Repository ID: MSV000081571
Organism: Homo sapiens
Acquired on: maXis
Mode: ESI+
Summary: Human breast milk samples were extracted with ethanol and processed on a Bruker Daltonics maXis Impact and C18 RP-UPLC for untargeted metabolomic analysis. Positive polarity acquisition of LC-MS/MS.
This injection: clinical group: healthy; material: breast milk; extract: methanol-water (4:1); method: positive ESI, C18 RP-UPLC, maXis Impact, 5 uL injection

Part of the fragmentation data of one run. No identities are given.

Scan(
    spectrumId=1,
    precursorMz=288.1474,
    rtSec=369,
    mz=[265.131, 247.121, 229.108, 266.135, 211.101, 283.144, 167.018, 105.079, 250.970, 248.123],
    height=[999, 593, 216, 159, 78, 78, 67, 58, 57, 56]
)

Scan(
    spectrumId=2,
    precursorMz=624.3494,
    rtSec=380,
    mz=[622.028, 540.006, 337.275, 558.019, 477.989, 475.994, 393.969, 413.975, 415.973, 136.076],
    height=[999, 132, 81, 53, 51, 39, 30, 28, 25, 22]
)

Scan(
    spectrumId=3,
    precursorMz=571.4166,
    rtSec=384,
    mz=[297.206, 184.072, 298.208, 349.198, 313.267, 230.955, 275.152, 172.047, 293.221, 317.167],
    height=[999, 353, 125, 84, 80, 70, 70, 67, 66, 64]
)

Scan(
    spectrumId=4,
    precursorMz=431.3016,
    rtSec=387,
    mz=[223.049, 275.152, 349.189, 331.178, 167.022, 203.111, 293.163, 149.011, 294.194, 131.000],
    height=[999, 972, 867, 686, 611, 486, 407, 394, 382, 362]
)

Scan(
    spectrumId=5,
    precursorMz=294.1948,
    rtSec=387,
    mz=[275.152, 167.021, 149.011, 257.141, 131.000, 223.050, 239.133, 257.211, 276.157, 185.030],
    height=[999, 589, 463, 344, 340, 313, 186, 129, 113, 101]
)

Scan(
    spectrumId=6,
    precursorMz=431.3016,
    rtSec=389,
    mz=[223.048, 275.152, 349.189, 167.024, 331.178, 293.164, 294.195, 203.113, 149.012, 131.000],
    height=[999, 892, 801, 587, 532, 393, 360, 351, 316, 280]
)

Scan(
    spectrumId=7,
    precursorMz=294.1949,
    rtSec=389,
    mz=[275.151, 167.022, 223.049, 131.000, 257.142, 239.133, 149.013, 257.210, 171.016, 150.016],
    height=[999, 524, 266, 260, 260, 241, 147, 80, 72, 70]
)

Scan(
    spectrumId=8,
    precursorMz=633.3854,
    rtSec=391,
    mz=[275.152, 359.173, 293.163, 331.180, 377.183, 257.138, 313.168, 349.188, 239.132, 332.185],
    height=[999, 681, 427, 355, 292, 282, 205, 195, 148, 106]
)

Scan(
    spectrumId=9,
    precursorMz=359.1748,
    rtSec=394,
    mz=[275.152, 293.161, 257.141, 239.130, 321.203, 199.057, 294.155, 316.933, 283.860, 121.997],
    height=[999, 292, 141, 127, 71, 70, 65, 54, 52, 51]
)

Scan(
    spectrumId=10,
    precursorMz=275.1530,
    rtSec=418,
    mz=[275.152, 257.141, 239.134, 258.149, 259.138, 84.957, 241.165, 240.137, 209.081, 236.152],
    height=[999, 287, 206, 83, 21, 18, 17, 16, 15, 13]
)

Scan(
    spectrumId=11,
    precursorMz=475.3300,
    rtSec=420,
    mz=[275.153, 293.163, 257.143, 276.156, 239.130, 294.173, 311.171, 457.315],
    height=[999, 432, 184, 158, 130, 58, 34, 23]
)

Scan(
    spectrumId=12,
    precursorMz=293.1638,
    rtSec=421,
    mz=[275.152, 293.164, 257.143, 239.134, 276.155, 258.146, 240.135, 277.149, 221.108, 128.065],
    height=[999, 323, 283, 239, 196, 70, 28, 21, 20, 20]
)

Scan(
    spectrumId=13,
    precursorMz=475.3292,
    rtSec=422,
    mz=[275.153, 293.162, 257.142, 239.132, 276.157, 294.165, 258.147, 311.173, 277.155, 457.315],
    height=[999, 662, 219, 194, 167, 85, 48, 39, 35, 35]
)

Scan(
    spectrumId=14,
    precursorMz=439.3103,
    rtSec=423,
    mz=[275.152, 293.164, 257.142, 276.155, 239.131, 201.184, 311.171, 275.207, 337.222, 277.155],
    height=[999, 384, 201, 197, 92, 57, 53, 40, 35, 31]
)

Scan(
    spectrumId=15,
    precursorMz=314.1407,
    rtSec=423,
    mz=[275.154, 293.166, 257.140, 149.061, 271.099, 105.033, 239.131, 309.140, 276.159, 269.078],
    height=[999, 486, 278, 265, 191, 85, 84, 79, 75, 51]
)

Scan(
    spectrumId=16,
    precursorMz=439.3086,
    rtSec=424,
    mz=[275.153, 293.164, 257.143, 239.133, 276.156, 269.032, 140.064, 276.179, 298.170, 261.147],
    height=[999, 410, 191, 53, 46, 44, 40, 40, 34, 32]
)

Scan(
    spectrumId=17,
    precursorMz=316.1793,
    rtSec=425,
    mz=[275.151, 293.163, 149.060, 276.156, 257.144, 105.033, 311.176, 256.106, 93.069, 239.130],
    height=[999, 368, 338, 139, 136, 124, 104, 74, 64, 61]
)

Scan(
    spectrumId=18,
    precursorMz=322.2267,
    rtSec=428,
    mz=[303.184, 149.012, 167.021, 223.049, 285.175, 267.162, 304.193, 285.241, 131.002, 275.147],
    height=[999, 594, 533, 464, 405, 331, 167, 165, 123, 91]
)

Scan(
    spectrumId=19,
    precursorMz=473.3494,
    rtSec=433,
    mz=[303.184, 223.050, 377.220, 359.211, 217.128, 322.227, 285.172, 167.021, 149.011, 304.187],
    height=[999, 908, 671, 558, 503, 469, 414, 406, 369, 203]
)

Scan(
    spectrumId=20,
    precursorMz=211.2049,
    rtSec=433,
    mz=[167.021, 149.011, 131.000, 98.972, 116.986, 170.095, 120.081, 134.994, 153.006, 112.991],
    height=[999, 719, 214, 119, 117, 98, 94, 82, 81, 80]
)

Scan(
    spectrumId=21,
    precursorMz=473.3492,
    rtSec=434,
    mz=[303.184, 223.049, 322.227, 359.208, 377.221, 167.022, 217.127, 285.175, 131.001, 149.011],
    height=[999, 625, 526, 495, 430, 362, 330, 279, 241, 231]
)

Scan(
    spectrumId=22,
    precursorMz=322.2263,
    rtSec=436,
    mz=[303.184, 167.022, 131.002, 223.049, 149.014, 285.174, 304.185, 267.160, 285.237, 301.168],
    height=[999, 193, 180, 172, 170, 165, 139, 120, 102, 82]
)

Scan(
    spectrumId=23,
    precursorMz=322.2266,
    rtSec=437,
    mz=[303.185, 167.022, 285.174, 223.050, 149.012, 267.164, 304.191, 131.002, 112.988, 211.208],
    height=[999, 616, 331, 324, 300, 270, 228, 181, 123, 114]
)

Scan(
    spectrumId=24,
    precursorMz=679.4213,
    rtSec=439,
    mz=[303.184, 359.210, 569.407, 377.219, 375.249, 285.179, 321.195, 341.201, 267.164, 360.209],
    height=[999, 369, 175, 160, 160, 160, 139, 132, 129, 83]
)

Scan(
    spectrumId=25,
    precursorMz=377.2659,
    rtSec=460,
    mz=[377.264, 337.207, 338.207, 167.022, 319.189, 341.183, 335.184, 131.003, 339.201, 149.013],
    height=[999, 508, 487, 196, 184, 163, 142, 128, 100, 99]
)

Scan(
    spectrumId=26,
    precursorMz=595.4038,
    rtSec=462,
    mz=[335.189, 317.179, 336.191, 318.182, 301.202, 353.197, 337.204],
    height=[999, 753, 225, 156, 36, 28, 27]
)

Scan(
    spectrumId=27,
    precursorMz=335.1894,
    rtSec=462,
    mz=[335.189, 317.180, 170.997, 318.183, 174.991, 333.150, 189.005, 148.990, 153.992, 140.986],
    height=[999, 963, 182, 176, 160, 114, 107, 104, 100, 99]
)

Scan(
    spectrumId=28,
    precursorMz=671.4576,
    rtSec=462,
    mz=[335.190, 317.178, 337.204, 336.190, 319.194, 318.180, 338.206, 355.212, 393.230, 668.413],
    height=[999, 685, 413, 152, 146, 114, 101, 93, 81, 36]
)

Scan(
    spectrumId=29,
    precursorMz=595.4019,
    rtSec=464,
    mz=[335.189, 317.179, 336.196, 318.183, 301.203, 353.204, 319.182, 337.195],
    height=[999, 836, 231, 150, 48, 32, 25, 24]
)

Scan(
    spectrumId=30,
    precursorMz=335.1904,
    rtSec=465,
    mz=[317.178, 335.187, 140.984, 318.182, 191.005, 149.059, 131.002, 153.989, 174.988, 170.996],
    height=[999, 921, 210, 156, 154, 152, 151, 151, 137, 134]
)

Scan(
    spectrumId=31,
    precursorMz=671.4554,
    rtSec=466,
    mz=[335.189, 317.179, 337.205, 319.194, 355.214, 336.190, 393.228, 338.210, 318.180, 353.197],
    height=[999, 748, 514, 166, 127, 125, 120, 117, 115, 80]
)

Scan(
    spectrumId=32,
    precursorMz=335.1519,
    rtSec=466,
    mz=[317.181, 189.003, 140.986, 318.180, 110.976, 153.991, 144.995, 185.011, 154.999, 157.014],
    height=[999, 221, 217, 189, 173, 145, 138, 137, 130, 120]
)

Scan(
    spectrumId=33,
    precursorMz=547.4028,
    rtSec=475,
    mz=[329.201, 311.189, 293.179, 312.191, 330.204, 331.210, 205.016, 313.229, 545.371, 294.184],
    height=[999, 898, 393, 265, 188, 47, 36, 33, 29, 22]
)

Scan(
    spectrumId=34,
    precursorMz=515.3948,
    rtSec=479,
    mz=[331.217, 223.049, 231.142, 350.257, 387.242, 295.195, 313.203, 405.255, 350.757, 349.222],
    height=[999, 550, 526, 496, 395, 384, 361, 269, 257, 253]
)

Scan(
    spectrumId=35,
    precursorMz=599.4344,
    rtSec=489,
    mz=[337.205, 319.195, 355.216, 338.210, 320.196, 356.217, 339.214],
    height=[999, 250, 208, 127, 52, 51, 35]
)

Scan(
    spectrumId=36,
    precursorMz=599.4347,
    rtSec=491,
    mz=[337.205, 319.194, 355.215, 338.211, 320.194, 356.218, 339.213, 321.228],
    height=[999, 318, 286, 255, 98, 60, 31, 29]
)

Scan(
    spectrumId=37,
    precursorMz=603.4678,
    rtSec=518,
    mz=[339.219, 357.230, 321.210, 340.226, 365.113, 358.234, 322.231, 179.111, 93.068, 195.140],
    height=[999, 737, 238, 209, 165, 139, 81, 78, 66, 65]
)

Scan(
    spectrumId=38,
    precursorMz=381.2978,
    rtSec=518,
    mz=[189.007, 174.990, 185.012, 153.023, 167.036, 199.030, 203.021, 170.995, 131.001, 149.014],
    height=[999, 883, 504, 389, 369, 310, 299, 271, 270, 214]
)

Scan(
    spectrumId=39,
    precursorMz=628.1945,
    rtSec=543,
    mz=[355.069, 299.065, 223.065, 285.008, 225.043, 356.068, 359.032, 301.060, 300.064, 266.999],
    height=[999, 491, 443, 351, 308, 230, 227, 192, 156, 142]
)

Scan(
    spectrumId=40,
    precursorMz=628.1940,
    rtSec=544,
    mz=[355.068, 299.060, 223.063, 225.041, 356.066, 285.010, 359.027, 360.028, 300.065, 357.069],
    height=[999, 530, 496, 469, 445, 430, 387, 202, 198, 198]
)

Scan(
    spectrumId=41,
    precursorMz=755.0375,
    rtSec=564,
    mz=[184.071, 447.287, 617.521, 117.091, 738.493, 361.275, 389.248, 175.129, 233.173, 176.141],
    height=[999, 390, 329, 323, 291, 275, 250, 230, 209, 195]
)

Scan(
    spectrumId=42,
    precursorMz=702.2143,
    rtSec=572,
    mz=[355.070, 299.061, 359.029, 223.065, 356.072, 184.073, 371.099, 429.094, 285.013, 341.019],
    height=[999, 529, 375, 325, 309, 298, 253, 190, 169, 163]
)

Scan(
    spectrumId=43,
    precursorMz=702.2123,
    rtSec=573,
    mz=[355.069, 299.062, 359.026, 223.064, 285.013, 356.071, 225.043, 429.091, 167.056, 184.074],
    height=[999, 799, 515, 433, 320, 311, 291, 247, 224, 195]
)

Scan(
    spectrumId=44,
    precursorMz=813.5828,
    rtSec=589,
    mz=[184.073, 505.334, 447.301, 389.249, 117.089, 233.179, 621.418, 313.194, 564.393, 390.255],
    height=[999, 352, 345, 335, 251, 240, 225, 208, 174, 165]
)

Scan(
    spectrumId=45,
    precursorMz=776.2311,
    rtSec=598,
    mz=[355.070, 299.061, 359.029, 223.063, 356.069, 357.070, 371.100, 429.088, 360.032, 225.044],
    height=[999, 530, 477, 377, 333, 332, 324, 252, 217, 184]
)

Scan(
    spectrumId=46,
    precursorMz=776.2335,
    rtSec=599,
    mz=[355.070, 299.063, 359.028, 223.063, 356.070, 167.054, 371.102, 285.011, 429.089, 341.018],
    height=[999, 470, 460, 349, 326, 251, 218, 211, 178, 170]
)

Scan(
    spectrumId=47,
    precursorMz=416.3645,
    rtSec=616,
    mz=[151.075, 416.364, 191.105, 150.067, 152.082, 177.094, 123.077, 151.112, 349.840, 182.067],
    height=[999, 433, 381, 315, 182, 138, 95, 80, 61, 60]
)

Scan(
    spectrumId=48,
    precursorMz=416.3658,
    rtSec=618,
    mz=[151.075, 150.068, 152.078, 191.106, 135.076, 123.079, 177.087, 191.148, 107.055, 187.098],
    height=[999, 271, 144, 133, 106, 62, 55, 46, 43, 43]
)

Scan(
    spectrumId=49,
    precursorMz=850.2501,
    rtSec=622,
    mz=[355.069, 299.063, 359.028, 371.098, 223.063, 356.069, 429.087, 360.031, 285.007, 357.069],
    height=[999, 615, 528, 490, 354, 293, 278, 244, 211, 202]
)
